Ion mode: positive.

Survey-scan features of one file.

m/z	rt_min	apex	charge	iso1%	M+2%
275.989	1.02	3.6e1	-	-	-
165.052	1.03	2.7e1	-	-	-
738.127	1.05	3.7e1	-	-	-
138.049	1.05	2.4e1	-	-	-
576.077	1.05	2.4e1	-	-	-
874.038	1.05	2.3e1	-	-	-
219.025	1.06	1.5e1	-	-	-
396.021	1.07	4.3e1	-	-	-
275.984	1.07	3.9e1	-	-	-
777.075	1.07	2.2e1	-	-	-
133.056	1.07	3.6e1	-	-	-
335.062	1.07	2.8e1	-	-	-
174.882	1.08	2.1e1	-	-	-
494.003	1.08	1.8e1	-	-	-
189.033	1.10	2.2e1	-	-	-
145.038	1.10	1.5e1	-	-	-
494.993	1.11	3.5e1	-	-	-
123.044	1.13	2.7e1	-	-	-
463.042	1.13	2.2e1	-	-	-
362.992	1.13	2.0e1	-	-	-
361.940	1.13	1.7e1	-	-	-
489.183	1.14	1.8e1	-	-	-
322.957	1.14	1.8e1	-	-	-
102.050	1.15	2.2e1	-	-	-
335.980	1.15	2.0e1	-	-	-
133.056	1.15	1.8e1	-	-	-
111.002	1.16	1.4e1	-	-	-
247.037	1.17	8.0e1	-	-	-
230.986	1.17	4.9e1	-	-	-
157.007	1.18	3.9e1	-	-	-
123.041	1.18	3.4e1	-	-	-
115.039	1.18	2.2e1	-	-	-
138.053	1.18	2.2e1	-	-	-
543.110	1.21	6.1e1	-	-	-
129.013	1.22	4.9e1	-	-	-
366.101	1.22	1.8e1	-	-	-
325.037	1.23	6.9e1	-	-	-
362.991	1.23	5.7e1	-	-	-
516.985	1.23	2.0e1	-	-	-
111.006	1.26	1.6e1	-	-	-
